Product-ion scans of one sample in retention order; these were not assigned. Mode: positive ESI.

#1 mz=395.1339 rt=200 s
strong (>30%): 377.1838 319.1069 337.0738 363.1451 243.1647 185.0001
medium (5-30%): 351.1621 378.2071 239.2267 310.1930 311.0049 334.8369 225.2136 300.9944 336.2523 333.1989 323.1101 359.1101

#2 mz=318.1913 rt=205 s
strong (>30%): 301.2052 113.0093 300.3665
weak (<5%): 167.0942 309.2877 198.9495 273.1472 88.0738 286.2426 283.1165 175.9425 208.9078 232.9835 258.1675 277.0250 241.1917 236.8049 262.0213

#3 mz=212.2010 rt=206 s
strong (>30%): 153.2025 194.1965
medium (5-30%): 141.1689 140.1700 154.1531 180.2076 135.0185 195.1179 143.1314 113.0917 178.1724 170.1163 150.0944
weak (<5%): 100.1022 142.1202 166.1609

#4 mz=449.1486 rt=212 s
strong (>30%): 393.0860 337.0230 128.9536
medium (5-30%): 260.9923 328.8348 449.1453
weak (<5%): 223.2343 435.4233 308.9120 248.2520 351.9761 123.9355

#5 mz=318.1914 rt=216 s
strong (>30%): 301.2054 113.0887
medium (5-30%): 300.0889 191.0502 259.9866 225.1993 257.8528
weak (<5%): 218.9161 275.1501 237.1721 210.2382 259.0399 290.8971 254.2237 261.2494 232.9176 277.8427 295.8498

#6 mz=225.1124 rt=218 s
strong (>30%): 81.0897 153.0438
medium (5-30%): 207.1506 99.1285 125.0819 97.0063 109.1452 111.0861 179.1419
weak (<5%): 135.0688 153.8681 165.1110 189.1526 184.0799 208.2502 83.1062 123.1410 126.9690

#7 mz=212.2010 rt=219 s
strong (>30%): 154.1939 153.0515 194.1630
medium (5-30%): 195.1781 141.1397 140.1339 179.2325 127.1193 151.1881
weak (<5%): 123.0741 100.1148

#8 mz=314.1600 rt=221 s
strong (>30%): 225.0743 297.0963
medium (5-30%): 296.2491
weak (<5%): 187.1533 256.2835 225.9208 216.2750 254.2345 294.8661

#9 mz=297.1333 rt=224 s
strong (>30%): 279.2984
medium (5-30%): 280.2018 237.1032 243.1756 241.2180
weak (<5%): 123.1306 239.0284 176.1371 281.0618 261.1390 238.2045 173.1816 233.1799 244.2570 251.0662 149.1955 262.2386 210.1863

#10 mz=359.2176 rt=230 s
strong (>30%): 300.8219 341.3184 343.2148
medium (5-30%): 315.1565 299.3621 281.1045 342.3344 240.1886 333.1025 166.1801 327.2494 269.1997 277.8647 211.1586 260.0827 331.1340 262.1225 241.9487

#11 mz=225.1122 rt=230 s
strong (>30%): 166.9573 225.1123
medium (5-30%): 184.8887
weak (<5%): 165.1377 99.0802 184.9686 153.0912 164.9304 108.9040 191.9688

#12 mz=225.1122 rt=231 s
strong (>30%): 207.2373
medium (5-30%): 55.0382 111.1264 179.1161 208.1573 189.0314 97.0528 129.0856 127.0759 167.0446 85.0927 154.1397 122.9333 141.0404 223.1733 137.1394 209.0383
weak (<5%): 210.9443

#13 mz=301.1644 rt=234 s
strong (>30%): 283.2311
medium (5-30%): 255.2305 245.1837 284.1821 243.0441 95.0726 165.0921 185.0542 244.1103 120.9436 129.0963 172.0116 156.9212 213.2056 256.1976 241.2722 212.2257 225.2032

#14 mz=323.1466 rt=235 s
strong (>30%): 323.1460
medium (5-30%): 251.1253 262.8976 280.9079
weak (<5%): 164.9209 252.1288 128.9534 104.9918 226.9040 110.0935 216.7739 94.9314 189.7861

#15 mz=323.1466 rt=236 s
strong (>30%): 305.0943 262.7544 237.9908 287.1621
medium (5-30%): 265.0226 247.2928 303.0658 291.2373 128.9230 271.0094 315.1771 139.1604 263.8976 220.9430 151.1839 249.3006 261.2067 210.9988

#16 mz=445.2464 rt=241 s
strong (>30%): 429.1516 362.9604
medium (5-30%): 387.0633 427.2860 437.0719 401.0481 385.1056 428.2921 410.2031 389.2655 344.0846 373.2339
weak (<5%): 386.2406 361.2160 360.0761 409.2453 305.0515 341.0936

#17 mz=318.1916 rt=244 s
strong (>30%): 301.1887 300.1788 259.0775 259.9605
medium (5-30%): 191.0713 113.1150 282.2814 233.1389 294.9354 260.9561 295.9853 283.1225 280.7271 291.1948 126.0960 183.1961 82.1110 244.2401

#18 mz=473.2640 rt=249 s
strong (>30%): 417.1327 415.1176 414.1228
medium (5-30%): 415.9396 455.0718 413.1548 357.1252 387.9490 456.0778 429.2504 388.8967 358.1418 391.0957 441.2088 436.8335 397.0624 446.1236 431.4775

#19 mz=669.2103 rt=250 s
strong (>30%): 610.9935 608.9932 584.1606 651.5882 633.0157 585.0431
medium (5-30%): 586.7656 609.9369 652.4863 612.1560 571.4423 517.8641 447.1964 592.9625 655.3491 613.5181 643.0362 473.8120

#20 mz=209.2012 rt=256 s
strong (>30%): 191.1286 149.0550 151.1454
medium (5-30%): 167.2002
weak (<5%): 147.0369 163.1506 168.0022 128.9268

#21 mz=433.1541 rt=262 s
strong (>30%): 377.0799 321.0264 335.2108
medium (5-30%): 279.1148 416.2601 322.9944 415.2885 245.0599 350.9255 223.0779 375.1152 378.1939 215.2289 213.1805 373.0664
weak (<5%): 271.2357 349.0078 374.3217

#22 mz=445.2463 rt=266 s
strong (>30%): 428.9355
medium (5-30%): 387.0344 427.1652 362.9773 384.9645 385.9377 389.0981 360.0334 342.8145 325.3097
weak (<5%): 437.1362 399.3348 363.9836 400.9959 360.9995 337.2365 445.2418 186.1114

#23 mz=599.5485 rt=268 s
strong (>30%): 487.4204 460.4088 599.5454
medium (5-30%): 486.5825 488.3901 348.2642 140.1210 461.4681
weak (<5%): 374.3926 298.1412 499.5870

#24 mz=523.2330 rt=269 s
strong (>30%): 465.2237 505.1870
medium (5-30%): 463.1068 440.9512 511.8045 506.1173 479.1120 437.9886 466.0709 464.2816 482.1713 438.9657 447.1749
weak (<5%): 450.1446 475.3881 449.0062 395.0327 262.9324

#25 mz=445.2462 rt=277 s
strong (>30%): 429.0385
medium (5-30%): 387.0574 427.1562 362.9646 401.0369 384.9520 326.3916 235.1589 436.7262 189.1811
weak (<5%): 331.9586 333.0872 117.0916 315.1320 245.1016 373.1953 320.8779 251.1247

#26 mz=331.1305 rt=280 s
strong (>30%): 275.1132 175.0422 231.1557
medium (5-30%): 313.3116 101.1120 181.1230
weak (<5%): 227.0880 253.0052 274.2285 273.0337 246.9687 232.0557 301.0396 295.1786 312.1552 314.0638 235.2780 296.3438

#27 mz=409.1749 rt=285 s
strong (>30%): 391.2300 350.9269 326.9373
medium (5-30%): 401.1378 353.2612 325.1864 392.0489 321.2101 363.2623 349.8819 129.0467 348.7638 279.0923 351.9904 328.1515 117.0395 399.4905 365.0979

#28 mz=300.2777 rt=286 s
strong (>30%): 140.0759 263.8243
medium (5-30%): 291.9420 282.1409 283.2296 132.0916 140.9757 241.0010 241.9099
weak (<5%): 243.1428 240.0662 254.2168 236.2497 244.0674 212.1669 198.2217 265.2384 245.2299

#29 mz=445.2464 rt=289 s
strong (>30%): 429.0233 362.8628
medium (5-30%): 427.1918 385.0108 400.9453 386.8172 360.6712 436.7761 385.9991 387.6664 388.2744 409.2192 303.0123 399.3076 344.9296
weak (<5%): 364.0290 329.0783 395.2487

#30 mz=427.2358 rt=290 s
strong (>30%): 269.1734 368.7450
medium (5-30%): 409.2364 410.3972 287.0947 344.9721 418.7066 367.1006 327.0848 343.0404 341.9755 128.9677 270.2435 386.9094 227.2452 385.9608 366.0857 328.9465

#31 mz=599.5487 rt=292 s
strong (>30%): 487.4507 460.4272
medium (5-30%): 488.5022 486.4865 461.4271 348.3769 140.0892 543.2306
weak (<5%): 515.0797 591.0460 517.1389 581.2744 541.9480 374.3017 539.3365 496.9968 540.0037 544.3942

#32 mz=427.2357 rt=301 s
strong (>30%): 269.2348 409.3233 369.0956 419.0079 129.1097
medium (5-30%): 366.7728 345.0243 343.0901 342.0549 315.1796 287.2062 328.8941 391.3724 410.3899 365.0538 387.3226 407.0404 411.2904

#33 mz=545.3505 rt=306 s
strong (>30%): 486.9551 527.4288 485.2336 489.0897 460.9146 459.9977
medium (5-30%): 500.5128 518.5667 484.3694 488.0587 433.6680 505.2846 504.2767 446.8594 502.9975 521.9459 457.3362 474.0759

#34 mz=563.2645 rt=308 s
strong (>30%): 507.1266
medium (5-30%): 505.1354 545.5280 481.1088 518.8447
weak (<5%): 552.3057 477.9686 488.5414 479.2132 554.1330 443.4006 527.2971 546.2876 504.5336 476.4413 475.1035 505.9353 424.2497

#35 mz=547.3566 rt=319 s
strong (>30%): 530.2590
medium (5-30%): 529.1809 488.2015 362.3776 486.9639 464.9726 488.9505 490.4555 502.9830 431.1479 538.7985 517.8773 465.8892 504.1015 454.3671 462.9290 484.1963 361.4450

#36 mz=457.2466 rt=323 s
strong (>30%): 399.2286 397.1190 372.1601 439.3228
medium (5-30%): 375.2218 421.1187 348.2283 363.0937 413.9768 359.1986 389.6742 438.5383 432.1496 337.2662 327.2823 401.3633 376.0644 147.0491

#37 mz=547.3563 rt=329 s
strong (>30%): 530.2243 362.1667 529.3264 487.2821
medium (5-30%): 488.2675 538.3928 489.3525 502.5559 464.9539 503.1683 462.2086 400.2046 415.1233 433.8871 452.4578 466.1950 403.2422
weak (<5%): 512.4415

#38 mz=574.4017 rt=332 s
strong (>30%): 556.4668 487.2690 431.2251 557.5008 515.3860
medium (5-30%): 514.3771 471.2126 453.8946 529.4932 489.2122 447.1012 517.1039 444.3709 493.0644 478.6992 506.4470 417.3731 133.0626

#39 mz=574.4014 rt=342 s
strong (>30%): 556.3755 487.2856 515.3322 461.2648 557.2781 431.1528
medium (5-30%): 444.3130 434.3694 516.3940 462.4297 514.1588 460.3557 533.2728 472.9511 529.6447 532.2362 486.3547 439.2664

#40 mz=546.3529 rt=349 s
strong (>30%): 530.4404 529.4634 487.4014 488.4791 538.6385
medium (5-30%): 475.5758 489.4698 347.3186 515.9939 305.1465 507.4566 435.3458 362.1820 371.2451 336.2703 469.1464 511.1836 503.2394

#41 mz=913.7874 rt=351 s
strong (>30%): 700.6335
medium (5-30%): 214.2294 699.9700 698.7171
weak (<5%): 829.4036 828.1915 831.3676 832.2839 895.7747 869.9888 896.5515 696.4956 852.5492 771.2083

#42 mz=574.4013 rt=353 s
strong (>30%): 487.3692 556.6098 431.2865
medium (5-30%): 557.4300 433.4937 488.6818 520.8163 448.3427 530.3113 539.3620 384.2611 514.9847 462.5519 518.0389 534.2878
weak (<5%): 516.4418 454.0939 458.3099

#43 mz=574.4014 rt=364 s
strong (>30%): 487.3332
medium (5-30%): 431.4663 449.8356 488.3031 375.1642 574.3951
weak (<5%): 556.4172 463.2214 536.0453 133.0944 481.4324 452.4720 468.4323 542.3240 513.7808 515.4403 557.2848

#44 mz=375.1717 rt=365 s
strong (>30%): 319.1097 375.1723 263.0471
weak (<5%): 320.1140

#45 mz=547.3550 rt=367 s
strong (>30%): 488.3389 487.3069 529.5453 530.5969
medium (5-30%): 527.5181 484.3602 319.1145 431.3912 473.3653 184.1272 531.3233 432.2462 453.2821 511.4396
weak (<5%): 347.3204 538.4800 339.3383 500.5785

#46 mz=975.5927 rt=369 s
strong (>30%): 488.3081 487.2977 376.1717 489.2935 375.1559 432.2456 431.2174
medium (5-30%): 433.2153 377.2316 319.2121 320.1820 263.1063
weak (<5%): 264.1030 321.2409

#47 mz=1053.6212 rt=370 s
strong (>30%): 375.1491
medium (5-30%): 432.2248 331.3626 431.2248 667.2765 583.1493 672.0200 394.9420 265.9056 99.0834

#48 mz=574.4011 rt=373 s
strong (>30%): 487.3760 431.3864
medium (5-30%): 488.2822 262.0762
weak (<5%): 476.3747 481.3281 518.3048

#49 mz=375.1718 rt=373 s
strong (>30%): 319.1097 375.1723 263.0471

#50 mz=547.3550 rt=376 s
strong (>30%): 530.4125 487.3781 488.3687
medium (5-30%): 489.0616 529.1074 538.4188 279.3358 503.2719 456.3190 491.3352 490.5239 376.3073 429.5019 336.3557 337.2362 515.2966 321.1063 442.0154

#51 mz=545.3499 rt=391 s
strong (>30%): 184.0732 527.3585
medium (5-30%): 185.1034 526.4267 487.1350 471.0603 539.3224 385.2864 484.9069
weak (<5%): 124.9644 528.3390 462.9991 461.0741 271.0208 509.2580 457.1737 536.1591 342.9741

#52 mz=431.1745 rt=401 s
strong (>30%): 375.1327 335.1560
medium (5-30%): 271.2030 319.0444 215.1349 241.1920 279.1064 320.9162 353.2225
weak (<5%): 243.1376 413.2633 371.0389 159.1021 223.1752 373.0187 213.2220 367.1908

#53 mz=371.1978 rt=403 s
strong (>30%): 353.2389 268.2146 215.1901 259.1642 241.1035 313.1551
medium (5-30%): 158.9675 355.1986 129.0067 147.1639 311.0431 211.0164 354.3033 343.3052 164.9099 286.9300 303.1335 335.3132

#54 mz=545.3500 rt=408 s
strong (>30%): 184.0734
medium (5-30%): 104.1070 185.0776 545.3438 128.9536 527.3301 105.1101
weak (<5%): 487.1162 385.1171 395.3437 96.9717 92.9922

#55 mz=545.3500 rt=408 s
strong (>30%): 485.1916 527.2455
medium (5-30%): 184.1882 487.1590 486.0421 528.0788 460.0838 463.0804 185.2081 509.5957
weak (<5%): 258.2406 168.0321 455.2695 474.5157 501.2161 502.1096 536.8195 488.9825

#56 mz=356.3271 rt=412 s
strong (>30%): 339.3366 268.2636
medium (5-30%): 285.2901 128.9532 329.1359 132.1016 328.0931 274.2008
weak (<5%): 180.9758 127.9104 309.8848 99.0574

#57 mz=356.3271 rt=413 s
strong (>30%): 339.4022
medium (5-30%): 268.3279 338.1393
weak (<5%): 320.2984 313.3562 274.9933 314.3539 129.1208 255.2353 202.2454 271.9740 256.3075 227.0242 160.1823 291.1091 271.0821 322.2675 329.3751

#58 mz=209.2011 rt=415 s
strong (>30%): 191.0723 148.9617 139.0775
medium (5-30%): 182.2120 167.0206
weak (<5%): 166.2119 151.1879 163.0502 138.1215 168.0708 135.1781 183.1739 99.0182 153.1479 165.2086 128.9319 111.1404 172.1094

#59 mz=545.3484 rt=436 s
strong (>30%): 489.2249 487.2409 527.3544 485.1601 528.3831 486.4140 536.7229
medium (5-30%): 463.1469 460.2803 461.1225 534.1896 490.3451 501.1595 257.1513 503.2242 359.0840 439.4205 337.2854

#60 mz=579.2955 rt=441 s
strong (>30%): 409.1176 465.1808 433.1531 387.1924 259.0132 331.1311 377.0909 213.0525
medium (5-30%): 128.9539 164.9201 460.2460 301.1404 489.6561 449.9949
weak (<5%): 104.1056 403.9294 390.0768

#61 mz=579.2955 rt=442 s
strong (>30%): 465.1048
medium (5-30%): 523.1484 521.1399 579.2880 409.0462
weak (<5%): 301.0489 519.4225 497.1051 547.1890 561.3493 535.3322

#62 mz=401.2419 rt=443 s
strong (>30%): 173.0332
medium (5-30%): 132.0068 156.0069 343.1894
weak (<5%): 191.0440 114.9798 132.9908 401.2435

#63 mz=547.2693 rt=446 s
strong (>30%): 529.3200 183.9723 528.3147 487.2124 530.3796 242.2580
medium (5-30%): 488.2716 465.1623 184.9901 489.2186 243.2481 547.2715 433.2754 490.3222 491.2903 502.6774 538.2866
weak (<5%): 500.4834

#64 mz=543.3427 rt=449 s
strong (>30%): 487.1512
medium (5-30%): 485.2142 461.2264 526.3379
weak (<5%): 405.4301 499.8631 508.3765 458.2561 535.1804 419.3084 293.0329 436.7603 469.3130 483.3996 507.1747 339.2961 429.1312 327.1940

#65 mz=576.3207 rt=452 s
strong (>30%): 459.2486 104.1069 518.3218 433.1534
medium (5-30%): 377.0934 184.0741
weak (<5%): 189.8325 329.9199 284.7271 199.7634 360.1726 224.7744 128.9942 143.9626 489.0668 345.7350 115.0150 119.1105

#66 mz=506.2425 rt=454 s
strong (>30%): 489.1880
medium (5-30%): 446.4118 448.2507
weak (<5%): 365.3529 487.8069 447.2828 419.2392 498.0105 449.1915 425.1663 433.2229 381.2286 424.1103 451.1536 421.1111 359.3951 450.3080 284.2984

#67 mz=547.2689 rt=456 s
strong (>30%): 491.2350 529.3219 528.3745
medium (5-30%): 530.4606 487.3326 184.0470 547.2730 465.2875 524.4208
weak (<5%): 488.4232 489.2627 539.0966 507.1811 486.3465 462.3166 295.8517 485.4427 379.3811

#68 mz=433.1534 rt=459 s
strong (>30%): 377.0454 335.1276 320.9930 279.0765
medium (5-30%): 215.0867 244.9720 223.0086 271.1833
weak (<5%): 159.0446 377.9628 205.0444 193.0064 187.1158 147.1268 376.0959 213.0952

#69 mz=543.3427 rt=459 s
strong (>30%): 487.2480
medium (5-30%): 485.2456 535.0231 445.3744 525.5609 526.4615 461.2969 507.1844
weak (<5%): 469.2909 483.4210 402.9883 482.2654 257.2804 189.0924 371.4460 508.5865 305.1085 215.1464

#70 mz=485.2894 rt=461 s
strong (>30%): 133.0556 351.1887
medium (5-30%): 169.0872 333.2312 147.0424 335.2672 187.1536 467.4590
weak (<5%): 285.2408 279.1200 139.1089 151.0862 303.2677 243.2655 315.2477 123.0582 171.1855 153.1068

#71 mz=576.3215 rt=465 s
strong (>30%): 518.3984 559.4610 530.3286 515.2359 490.8320 489.5338 516.2694 433.2760 558.3246
medium (5-30%): 494.1759 520.2724 517.6756 456.4373 513.6140 465.0827 568.4304 495.1730 557.5739

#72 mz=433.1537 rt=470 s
strong (>30%): 377.0637 335.1307 320.9400
medium (5-30%): 279.1458 415.2572 322.9143 215.0992 245.0713 416.2480 223.1082 271.2302 184.0716
weak (<5%): 378.1767 124.9559 159.0805 280.0818 127.1665 313.2870

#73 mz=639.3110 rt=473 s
strong (>30%): 583.2495
medium (5-30%): 527.1868 582.2465 639.3117 526.1844 394.0899 395.0922
weak (<5%): 393.0865 337.0239 471.1247 525.1748 338.0271 339.0287 470.1190

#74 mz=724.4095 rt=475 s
strong (>30%): 637.3717
medium (5-30%): 666.2729 184.1059 638.4424 706.3818 621.2033 707.3978 665.5106 544.4963 336.3014 440.2887 625.5272
weak (<5%): 643.2263 667.4854 534.2014 395.2410 699.2746 659.4193

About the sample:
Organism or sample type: Homo sapiens
Acquired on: LTQ Orbitrap Velos
Study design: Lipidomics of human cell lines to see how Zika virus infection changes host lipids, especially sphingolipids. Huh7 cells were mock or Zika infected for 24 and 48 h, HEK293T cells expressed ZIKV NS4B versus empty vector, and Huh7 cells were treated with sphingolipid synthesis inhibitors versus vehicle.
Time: 48 h post infection
Treatment: Zika virus infection
Method: positive ion mode lipidomics, LC-MS/MS
Strain: Huh7 cell line
Material: cultured cells (lipid extract)
Dataset: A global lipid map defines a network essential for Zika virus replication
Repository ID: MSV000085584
